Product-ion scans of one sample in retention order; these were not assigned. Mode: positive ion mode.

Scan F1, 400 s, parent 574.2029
557.3850 10, 556.3795 56, 555.4077 58, 546.2373 9, 538.3815 7, 537.4581 7, 529.4167 13, 517.2898 7, 516.3608 57, 515.2938 100, 505.3024 7, 501.3539 10, 447.3500 6, 291.1682 8

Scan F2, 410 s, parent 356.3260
338.3391 5, 338.1832 4, 320.2587 6, 300.1342 6, 300.0947 14, 296.1888 100, 284.1898 7, 266.1778 12, 240.2301 3, 180.0376 8, 179.0335 11, 151.0808 13, 150.0771 19, 147.0807 3

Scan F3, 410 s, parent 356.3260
341.0467 9, 339.1263 55, 338.2208 100, 328.2029 12, 320.3049 13, 310.2583 8, 301.1137 27, 300.1333 41, 299.0703 8, 296.1666 30, 287.1001 7, 282.2086 8, 151.0483 10, 150.0629 15

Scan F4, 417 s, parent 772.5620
419.2334 34, 363.1711 100, 307.1085 16, 299.2572 9, 298.2732 26, 281.2466 24, 280.2626 12, 263.2361 26, 253.2520 5, 245.2256 17, 111.1161 4, 109.1008 4, 97.1008 4, 95.0847 5

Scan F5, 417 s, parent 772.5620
755.3210 5, 754.4671 90, 740.6237 2, 737.5631 2, 736.6488 2, 704.4789 2, 475.2485 26, 419.3146 3, 299.1652 2, 298.2293 100, 281.2128 6, 280.2258 11, 263.1863 7, 245.2362 4

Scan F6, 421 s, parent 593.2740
584.5713 4, 576.3232 6, 575.3932 61, 574.4535 12, 565.2845 7, 557.5074 4, 547.3160 3, 537.2844 4, 534.2855 17, 533.2885 100, 525.3293 13, 524.4542 5, 509.4113 4, 491.3022 3

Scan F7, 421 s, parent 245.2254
217.1173 40, 203.1560 24, 189.1125 67, 177.2257 15, 175.1088 84, 163.1628 62, 161.0802 100, 149.1370 48, 147.0700 78, 135.1512 18, 133.1232 42, 123.1327 15, 121.0870 27, 109.1041 18

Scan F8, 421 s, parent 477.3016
460.3419 2, 459.3338 27, 458.3901 3, 449.3611 2, 441.3312 3, 421.8929 2, 421.2430 100, 420.2529 29, 419.1999 4, 409.3395 3, 393.3122 2, 375.3757 2, 365.1965 10, 364.2267 6

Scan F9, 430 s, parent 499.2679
481.2610 95, 463.2854 3, 443.3615 1, 431.2613 4, 335.1734 100, 317.1691 12, 299.1294 9, 295.1570 1, 287.0399 2, 279.1331 2, 171.0645 5, 153.0570 10, 147.0644 14, 123.0137 2

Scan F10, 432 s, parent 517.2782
500.4685 21, 499.3044 100, 481.2681 12, 461.2872 21, 459.3140 4, 449.2330 21, 447.2728 3, 443.3167 5, 431.1733 5, 429.1530 6, 393.0743 6, 373.3158 4, 353.2639 22, 335.0624 9

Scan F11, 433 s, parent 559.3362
542.3376 11, 541.3395 100, 540.3550 22, 527.3740 5, 523.3430 13, 515.3733 5, 503.3290 8, 501.3242 17, 491.2929 13, 490.3782 5, 475.4695 5, 457.2529 6, 290.2385 5, 272.2441 5

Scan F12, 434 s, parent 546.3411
529.3607 15, 528.3585 6, 527.4150 1, 502.0382 3, 501.1768 100, 499.4911 2, 483.2404 66, 353.1410 72, 337.1623 4, 335.1952 6, 189.0392 4, 171.0265 1

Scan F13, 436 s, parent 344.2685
327.2471 26, 326.2166 100, 325.3715 7, 309.1160 7, 308.1894 10, 302.2440 9, 289.2572 5, 288.0462 30, 287.1463 13, 285.1222 6, 284.3002 11, 255.2433 16, 230.2086 8, 190.1143 11

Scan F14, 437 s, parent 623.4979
606.4196 11, 605.3978 100, 587.4376 13, 567.2966 14, 565.3696 22, 555.3449 19, 539.3899 6, 537.2122 5, 499.2919 6, 344.2256 7, 310.1968 8, 296.2930 5, 292.1913 37, 280.2820 6

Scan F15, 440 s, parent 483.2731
465.3632 43, 447.2931 8, 427.3231 4, 415.2365 5, 335.1747 100, 319.2084 5, 317.1966 7, 301.1589 9, 299.1525 5, 255.1530 4, 171.0583 23, 153.0527 20, 147.0565 11, 133.0755 11

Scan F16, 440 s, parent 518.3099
502.2787 75, 501.3605 100, 500.3083 9, 487.2941 4, 484.2962 16, 483.3590 16, 473.2120 4, 463.2604 15, 461.3529 5, 459.3051 4, 451.3576 20, 433.3553 4, 355.2737 4, 353.3410 4

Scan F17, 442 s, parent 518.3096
501.3161 100, 500.3635 58, 490.4508 2, 483.2941 26, 482.3488 5, 462.2185 3, 460.3178 3, 450.3961 3, 433.0880 3, 430.3391 2, 353.2150 9, 335.0036 2, 316.2307 2, 290.2754 2

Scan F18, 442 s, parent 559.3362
542.3563 10, 541.4220 100, 540.6289 24, 531.5055 4, 524.4350 4, 523.3353 13, 513.4603 5, 503.3873 5, 501.4915 7, 491.3741 11, 471.3132 5, 439.2785 6, 274.2404 4, 242.1974 4

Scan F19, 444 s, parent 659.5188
642.4874 43, 641.4613 100, 631.7271 5, 623.5817 11, 613.5541 5, 603.3690 8, 601.4080 20, 599.4321 6, 591.1464 11, 585.4417 5, 539.4067 5, 495.3141 9, 346.3079 6, 172.0687 6

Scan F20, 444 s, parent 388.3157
371.3026 27, 370.3029 96, 356.3616 8, 352.1649 5, 344.3008 6, 333.2826 7, 332.3064 9, 320.1788 10, 304.2821 5, 290.2281 100, 274.2726 10, 272.2569 7, 255.2519 12, 242.2419 7

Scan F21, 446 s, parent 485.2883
467.3597 100, 466.4149 18, 449.3563 10, 429.3582 8, 417.2123 11, 351.1274 43, 335.1825 20, 333.1685 19, 303.1502 7, 187.0464 10, 169.0368 19, 153.0487 7, 147.0410 17, 133.0468 99

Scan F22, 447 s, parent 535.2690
518.4237 8, 517.3348 100, 507.3552 5, 499.5048 6, 479.3975 8, 477.5194 11, 467.3898 83, 466.4350 8, 465.3893 5, 411.2608 11, 399.2444 21, 345.3487 6, 343.3041 13, 331.2057 8

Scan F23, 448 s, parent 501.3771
484.3032 1, 483.3299 100, 465.2886 1, 445.2456 1, 433.2965 2, 431.2711 1, 427.3149 46, 409.2993 86, 371.3259 5, 353.2625 23, 335.2476 2

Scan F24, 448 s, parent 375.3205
358.2241 79, 357.1916 100, 319.0794 39, 291.0989 25, 188.1247 58, 172.0312 92, 170.0006 32, 155.1200 58, 153.0341 18, 142.0352 61, 135.0838 40, 125.0394 46, 109.0280 17, 107.1061 25

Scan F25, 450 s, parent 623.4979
579.3596 52, 577.0766 100, 555.2908 59, 343.1941 51, 292.2260 74, 279.1231 52, 277.2164 66, 184.0737 62, 172.1328 59, 170.1171 58, 147.0802 58, 133.1006 57, 109.1010 89, 95.0851 70

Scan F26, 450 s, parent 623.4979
606.5073 10, 605.4017 100, 587.4374 16, 567.3107 14, 565.3821 29, 555.3154 20, 537.2890 5, 521.3069 5, 493.4299 6, 344.1841 11, 310.2865 5, 296.2770 7, 292.1695 32, 172.1148 6

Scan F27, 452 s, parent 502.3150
486.3844 34, 429.3446 58, 391.0812 43, 363.0856 100, 337.2996 32, 299.0912 35, 179.0344 60, 174.1623 30, 165.0910 43, 157.8222 31, 135.1156 42, 123.1169 40, 109.1007 66, 95.0847 62

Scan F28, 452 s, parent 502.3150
486.3031 100, 485.3196 80, 467.3286 8, 461.2548 3, 457.3832 3, 447.2007 7, 443.3822 3, 440.4156 11, 435.2104 4, 429.3817 7, 419.3877 3, 411.3544 14, 410.3413 3, 177.0658 3

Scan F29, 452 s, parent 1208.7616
1191.8268 45, 1190.8619 73, 1176.7356 18, 1173.7573 8, 1173.0605 16, 1164.8654 11, 1140.6880 9, 1139.6760 14, 1131.8014 16, 1117.9683 13, 1063.6884 100, 1003.7745 16, 679.5633 12, 663.4492 45

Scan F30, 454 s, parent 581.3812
563.4058 40, 562.6619 9, 545.3870 7, 525.2844 11, 513.2740 100, 497.3417 5, 495.3463 12, 479.3424 8, 457.2705 9, 445.2357 9, 441.2679 34, 427.2689 5, 377.1891 6, 373.1987 4

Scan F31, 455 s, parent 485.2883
467.2579 9, 351.1107 49, 335.1299 11, 333.1089 21, 303.0843 5, 285.0813 5, 279.1094 5, 243.0671 5, 186.9933 8, 169.0057 15, 151.0112 4, 147.0126 12, 138.9827 4, 133.0285 100

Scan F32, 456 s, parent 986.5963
969.6161 56, 968.7347 100, 967.9727 19, 954.7280 5, 951.7269 12, 950.9105 13, 941.6396 6, 928.7305 13, 918.6086 18, 917.7230 11, 901.7844 6, 900.5579 7, 849.6812 8, 485.3901 5

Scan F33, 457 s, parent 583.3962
565.4323 60, 564.5168 7, 547.4296 10, 523.2608 15, 515.3804 100, 514.5292 10, 497.3374 41, 459.3121 22, 447.3459 11, 441.2805 9, 429.2697 7, 391.2513 7, 375.2413 7, 357.2502 7

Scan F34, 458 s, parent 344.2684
330.1116 9, 327.2121 28, 326.2663 100, 325.2697 19, 288.1101 73, 287.1388 28, 285.2059 7, 273.2120 8, 272.0981 7, 270.1944 11, 256.2259 7, 190.0473 22, 175.0746 15, 163.1427 8

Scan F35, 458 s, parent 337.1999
320.2468 3, 319.2117 24, 301.2593 6, 255.2185 2, 249.1980 2, 217.0492 5, 203.0571 2, 189.0403 100, 171.0208 48, 153.0175 15, 149.0227 62, 133.0398 94, 125.0523 2, 111.0825 6

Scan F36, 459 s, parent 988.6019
971.7385 61, 970.6439 100, 962.2022 9, 956.6446 9, 953.7169 13, 952.6558 13, 944.7631 8, 934.5833 6, 926.6733 7, 920.4665 19, 919.5403 12, 746.4052 27, 504.4326 9, 365.3368 7

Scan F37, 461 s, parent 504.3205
504.3146 37, 495.9499 6, 487.3051 80, 486.3191 54, 476.2184 3, 472.4147 4, 468.4782 4, 454.3769 27, 448.3600 4, 445.3791 7, 430.2648 100, 363.3927 6, 356.2127 11, 236.1106 3

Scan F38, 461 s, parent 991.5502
827.1057 6, 813.5870 3, 708.3513 3, 507.2691 100, 410.2922 3, 282.1393 3, 208.0267 3, 197.9278 3, 184.2364 3, 176.0638 3, 132.1548 3, 100.8784 3, 95.0483 3, 90.0501 3

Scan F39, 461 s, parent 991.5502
974.5652 2, 973.6564 7, 972.7526 2, 955.4172 1, 933.7485 1, 843.5654 2, 508.1992 1, 507.2769 100

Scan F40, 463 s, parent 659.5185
659.5255 40, 642.5276 27, 641.4408 100, 627.5008 5, 624.6863 7, 623.5495 16, 601.4170 10, 591.4033 13, 575.3337 6, 460.2899 6, 459.2713 7, 346.2155 7, 188.0370 12, 172.0709 22

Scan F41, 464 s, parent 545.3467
527.4298 100, 526.5807 14, 517.3759 8, 509.4542 14, 508.8044 7, 489.3428 21, 488.3224 11, 487.3531 7, 486.2758 16, 485.3483 6, 477.3597 31, 475.3685 5, 461.1986 7, 459.1958 6

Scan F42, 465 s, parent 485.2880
467.2719 6, 351.1352 52, 335.1423 11, 333.1329 20, 303.1387 6, 285.1251 4, 279.0585 6, 243.0529 4, 187.0251 8, 168.9913 17, 151.0964 4, 147.0196 12, 138.9877 4, 133.0233 100

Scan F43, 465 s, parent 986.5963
968.8654 100, 968.0564 100, 940.5537 76, 932.6035 44, 931.8978 46, 925.9319 38, 916.0350 48, 828.5374 42, 749.4492 48, 559.4126 89, 500.4401 51, 488.3768 48, 485.3978 92, 456.9059 54

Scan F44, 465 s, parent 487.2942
469.3843 22, 468.4296 11, 353.1960 34, 352.1398 32, 337.2336 12, 336.1714 10, 335.1533 19, 334.1813 12, 168.9985 12, 148.0683 8, 147.1193 9, 135.0720 17, 134.0398 64, 133.0410 100

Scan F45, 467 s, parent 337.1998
320.2834 2, 319.1906 14, 301.2937 6, 253.1847 2, 217.1386 3, 201.1785 3, 199.1711 2, 189.0544 90, 171.0180 46, 153.0325 12, 149.0469 59, 141.0986 2, 133.0365 100, 111.1330 4

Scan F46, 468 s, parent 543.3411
534.9023 10, 525.4186 62, 524.6163 13, 514.9782 6, 507.5760 15, 497.5171 4, 487.3717 55, 486.3528 100, 485.3333 20, 441.3740 4, 421.1231 5, 419.3588 5, 372.3220 4, 290.2024 5

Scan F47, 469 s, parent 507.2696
491.2628 5, 490.3101 7, 489.3801 100, 479.4532 5, 471.4357 11, 463.4681 5, 451.2201 17, 449.3596 7, 445.3307 4, 439.3704 13, 435.3164 6, 371.2739 5, 303.1817 6, 227.1179 4

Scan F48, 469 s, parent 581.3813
563.4127 37, 562.4433 5, 545.3950 6, 525.3307 10, 513.3529 100, 512.6048 8, 509.4056 5, 495.3898 12, 479.3238 8, 457.3003 12, 445.2523 10, 441.2901 19, 389.2005 7, 251.0859 7

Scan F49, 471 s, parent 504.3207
487.3224 100, 486.4059 60, 469.3306 7, 468.3689 7, 459.3503 4, 454.4461 7, 448.3618 4, 441.3375 4, 436.3391 7, 430.3697 10, 423.3739 4, 337.3585 4, 290.2539 4, 280.0374 5

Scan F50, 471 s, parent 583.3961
565.4451 48, 547.3979 8, 523.2634 15, 515.3803 100, 514.5009 12, 497.3585 19, 459.3026 17, 447.2933 10, 443.4079 8, 441.2961 8, 431.2900 9, 375.2451 9, 363.1761 13, 307.1461 13

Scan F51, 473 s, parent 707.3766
689.4252 60, 688.5587 10, 651.2662 33, 639.3148 100, 638.5153 13, 623.3424 10, 621.3442 8, 619.3334 13, 605.2994 29, 583.2666 28, 581.2402 22, 571.3450 17, 567.2618 37, 499.1769 13

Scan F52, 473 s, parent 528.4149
510.3217 25, 484.3708 7, 480.4630 10, 360.2439 14, 359.2751 14, 358.1954 5, 283.0923 70, 282.0811 100, 281.0975 58, 197.0537 24, 196.0412 52, 195.0120 65, 167.1211 6, 149.0473 5

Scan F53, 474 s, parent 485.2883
467.3737 9, 351.1406 49, 335.1754 10, 333.1820 24, 303.1107 7, 285.1910 5, 279.1133 6, 243.1115 4, 187.0533 8, 169.0363 19, 151.0131 6, 147.0600 11, 139.0276 4, 133.0456 100

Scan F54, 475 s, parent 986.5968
969.6324 41, 968.7611 100, 968.0529 43, 958.5380 6, 954.8366 8, 951.7059 20, 950.6043 20, 942.6232 12, 934.4734 7, 933.6178 9, 928.4723 12, 925.9028 8, 918.4794 15, 917.6732 11

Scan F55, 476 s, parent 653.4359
635.4579 100, 634.6151 10, 625.5288 12, 617.4843 11, 597.3456 13, 595.5054 91, 594.8553 13, 585.3707 22, 584.5906 7, 577.4094 13, 529.3970 6, 506.3297 12, 427.3759 7, 397.2448 30

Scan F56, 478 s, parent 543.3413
526.4459 9, 525.3905 100, 524.2557 19, 507.4148 12, 487.2968 16, 486.3715 19, 485.4126 7, 483.3104 5, 475.3316 11, 471.2736 5, 459.2824 6, 457.3632 5, 441.2327 5, 419.2737 5

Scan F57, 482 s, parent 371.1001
355.0692 90, 353.1706 2, 339.0389 4, 315.1579 4, 299.0614 4, 285.0089 75, 281.0505 12, 268.9774 3, 266.9985 100, 251.0917 1, 247.0951 3, 223.0636 2, 149.0444 5, 147.0802 3

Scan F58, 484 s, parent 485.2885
467.3491 41, 449.3180 6, 417.3564 9, 351.1758 51, 335.1710 12, 333.1630 22, 315.1539 7, 285.1263 5, 279.1765 5, 243.1183 5, 187.0276 7, 169.0164 19, 147.1143 12, 133.0147 100

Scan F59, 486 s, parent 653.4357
636.5692 30, 635.5867 78, 625.4103 20, 617.5588 29, 597.4491 24, 595.4185 100, 585.4485 44, 569.0477 14, 567.3881 13, 529.4512 14, 506.4243 17, 427.2625 22, 397.3026 32, 197.1861 15

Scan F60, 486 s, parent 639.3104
639.3097 33, 583.2475 100, 582.2445 21, 581.2449 1, 527.1851 19, 526.1829 9, 525.1741 1, 471.1218 1, 395.0913 3, 394.0888 3, 393.0854 2

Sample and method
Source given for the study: soil microbial community
Mass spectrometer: LTQ Orbitrap Velos Pro
Time: 20 min after wet-up
Treatment: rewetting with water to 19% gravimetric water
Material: arid grassland soil
Method: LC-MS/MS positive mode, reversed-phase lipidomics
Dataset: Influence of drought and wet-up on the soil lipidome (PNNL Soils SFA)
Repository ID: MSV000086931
